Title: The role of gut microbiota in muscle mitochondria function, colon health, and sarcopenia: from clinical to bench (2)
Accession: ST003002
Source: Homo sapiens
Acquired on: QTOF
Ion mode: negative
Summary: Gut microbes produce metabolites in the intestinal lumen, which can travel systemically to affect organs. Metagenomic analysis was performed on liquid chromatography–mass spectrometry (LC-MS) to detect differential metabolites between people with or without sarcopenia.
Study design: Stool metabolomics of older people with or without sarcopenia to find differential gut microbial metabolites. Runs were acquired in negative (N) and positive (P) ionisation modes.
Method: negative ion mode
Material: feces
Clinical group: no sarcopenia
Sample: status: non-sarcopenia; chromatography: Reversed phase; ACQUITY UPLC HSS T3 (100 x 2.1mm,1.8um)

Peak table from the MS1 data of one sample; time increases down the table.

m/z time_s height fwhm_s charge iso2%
94.030 290 5.6e2 2 - -
271.064 290 4.9e2 3 - -
237.076 291 1.1e3 3 - -
468.212 291 6.8e2 7 - -
533.223 291 6.1e2 7 - -
565.320 291 5.3e2 5 - -
119.037 291 2.8e2 3 - -
327.087 291 9.3e2 3 - -
115.077 291 5.1e2 27 - -
507.332 291 4.8e2 2 - -
506.204 291 4.1e2 5 - -
282.061 291 3.7e2 3 - -
427.100 291 3.6e2 3 - -
195.769 291 3.4e2 3 - -
358.093 292 3.7e2 4 - -
543.344 292 9.6e2 3 - -
570.362 292 8.9e2 3 - -
387.108 292 3.3e2 4 - -
173.013 292 3.2e2 10 - -
351.082 292 3.2e2 4 - -
247.155 292 2.7e2 7 - -
379.185 293 4.6e2 3 - -
599.286 293 4.5e2 3 - -
473.948 293 3.8e2 3 - -
571.251 293 3.4e2 10 - -
189.956 293 3.0e2 5 - -
349.084 293 1.2e3 5 - -
257.166 293 1.0e3 7 - -
428.203 293 7.5e2 4 - -
281.102 293 7.0e2 3 - -
401.184 294 1.0e3 3 - -
371.152 294 4.6e2 3 - -
429.199 294 4.0e2 4 - -
249.977 294 3.5e2 27 - -
217.851 294 3.8e2 5 - -
223.097 294 3.0e2 2 - -
486.223 295 4.6e2 8 - -
461.984 295 8.9e2 3 - -
463.982 295 7.8e2 3 - -
339.118 295 7.1e2 3 - -
349.176 295 6.5e2 7 - -
426.008 295 6.5e2 2 - -
139.113 295 5.4e2 3 - -
303.218 295 4.7e2 3 - -
551.157 295 4.1e2 3 - -
437.300 295 3.3e2 3 - -
415.137 295 3.0e2 2 - -
584.342 296 7.4e2 3 - -
489.211 296 4.0e2 2 - -
557.321 296 3.1e2 2 - -
138.020 296 1.2e3 16 - -
353.123 296 6.1e2 2 - -
581.276 296 3.2e2 4 - -
289.191 297 9.4e2 3 - -
333.181 297 6.9e2 6 - -
624.346 297 3.5e2 4 - -
599.287 297 3.4e2 3 - -
627.337 297 3.2e2 11 - -
268.953 297 2.6e2 4 - -
272.092 298 1.3e3 3 - -
124.041 298 5.1e2 2 - -
442.181 298 3.7e2 2 - -
232.059 298 2.8e2 7 - -
327.180 299 8.8e2 3 - -
391.178 299 7.7e2 8 - -
236.129 299 5.0e2 4 - -
198.907 299 4.0e2 7 - -
127.871 299 3.2e2 8 - -
176.837 299 7.6e2 55 - -
269.175 299 4.7e2 2 - -
589.301 299 4.7e2 7 - -
273.077 299 4.3e2 2 - -
413.200 299 4.2e2 2 - -
271.155 299 2.6e2 2 - -
538.229 300 7.0e2 3 - -
566.324 300 4.2e2 5 - -
215.129 300 2.6e2 4 - -
255.065 301 8.3e2 3 - -
247.155 301 3.5e2 10 - -
981.016 301 3.3e2 29 - -
258.819 301 3.1e2 5 - -
565.321 301 1.4e3 5 - -
270.112 301 5.8e2 4 - -
514.891 301 3.3e2 18 - -
143.865 302 1.1e3 59 - -
412.140 302 4.1e2 2 - -
253.827 302 2.7e2 2 - -
179.841 302 4.1e2 59 - -
203.832 303 6.7e2 60 - -
245.139 303 2.7e2 3 - -
222.831 303 6.0e2 55 - -
371.169 304 5.9e2 3 - -
353.927 304 4.2e2 2 - -
119.947 304 3.7e2 10 - -
125.874 304 4.7e2 31 - -
192.958 305 7.5e2 31 - -
383.154 305 5.9e2 4 - -
673.343 305 4.0e2 5 - -
258.819 305 3.8e2 44 - -
119.037 305 2.8e2 6 - -
566.325 305 4.6e2 3 - -
273.170 306 1.1e3 4 - -
395.196 306 3.6e2 3 - -
194.956 306 3.2e2 8 - -
450.296 307 5.0e2 15 - -
359.169 307 8.6e2 4 - -
275.096 307 5.4e2 2 - -
158.847 307 3.7e2 26 - -
315.087 307 3.6e2 2 - -
254.949 307 2.6e2 8 - -
493.298 308 5.3e2 9 - -
492.279 308 5.3e2 3 - -
463.207 308 3.9e2 4 - -
487.236 308 3.7e2 5 - -
129.092 308 3.3e2 3 - -
110.984 308 2.3e2 2 - -
304.077 308 1.1e3 3 - -
427.269 308 5.4e2 2 - -
390.057 308 4.9e2 2 - -
633.291 308 3.6e2 3 - -
601.306 309 3.6e2 6 - -
628.325 309 3.2e2 4 - -
675.320 309 3.0e2 3 - -
583.181 309 2.9e2 2 - -
313.108 309 1.2e3 3 - -
447.204 310 1.4e3 4 1 -
475.232 310 1.3e3 3 1 -
127.871 310 2.6e2 5 - -
538.227 310 5.8e2 3 - -
201.025 310 3.7e2 28 - -
437.123 310 3.5e2 2 - -
117.929 310 3.1e2 8 - -
395.202 311 7.5e2 4 - -
220.846 311 4.8e2 63 - -
178.834 311 7.8e2 54 - -
415.213 311 3.3e2 3 - -
224.062 312 1.0e3 8 - -
213.092 312 9.4e2 2 - -
657.346 312 4.7e2 2 - -
115.077 312 4.2e2 4 - -
491.285 312 6.5e2 23 - -
587.284 312 4.6e2 4 - -
483.234 312 4.5e2 9 - -
210.950 312 3.0e2 8 - -
824.349 313 3.7e2 2 - -
211.946 313 3.3e2 5 - -
351.139 313 3.0e2 2 - -
189.956 313 2.7e2 4 - -
585.271 313 8.4e2 4 1 -
297.983 313 5.4e2 27 - -
173.013 313 3.8e2 12 - -
533.238 314 7.2e2 2 - -
113.989 314 3.8e2 19 - -
245.895 314 3.3e2 7 - -
162.808 314 2.9e2 3 - -
299.979 315 3.9e2 5 - -
164.836 315 1.4e3 128 - -
415.103 315 1.3e3 4 1 -
213.113 316 5.7e2 16 - -
341.195 316 3.8e2 3 - -
605.297 316 6.3e2 4 - -
579.261 316 6.1e2 4 - -
381.227 316 4.5e2 3 - -
170.885 316 4.3e2 29 - -
168.030 317 7.5e2 10 - -
215.129 317 3.5e2 12 - -
385.184 317 1.0e3 3 - -
307.071 317 6.9e2 5 - -
303.172 317 6.0e2 3 - -
343.211 317 3.3e2 3 - -
194.956 317 3.2e2 7 - -
311.093 317 2.7e2 3 - -
407.172 318 4.3e2 4 - -
370.066 318 4.3e2 2 - -
431.180 318 3.1e2 5 - -
373.186 318 1.0e3 4 - -
407.137 318 8.2e2 4 - -
428.227 318 7.1e2 2 - -
127.077 318 7.0e2 2 - -
425.253 318 5.7e2 3 - -
401.210 318 5.2e2 2 - -
256.822 318 4.3e2 56 - -
443.113 318 3.7e2 2 - -
409.135 318 3.2e2 3 - -
492.294 319 5.4e2 12 - -
119.037 319 4.0e2 5 - -
583.297 319 1.2e3 7 1 -
415.177 319 6.0e2 18 - -
211.000 319 2.7e2 6 - -
421.258 320 5.4e2 3 - -
429.195 320 5.1e2 6 - -
103.977 320 2.9e2 6 - -
313.896 320 3.8e2 3 - -
119.948 320 3.4e2 15 - -
307.050 321 1.3e3 4 - -
311.899 321 1.3e3 3 - -
309.902 321 1.3e3 3 - -
310.024 321 1.3e3 3 - -
207.019 321 1.1e3 4 - -
269.010 321 8.4e2 3 - -
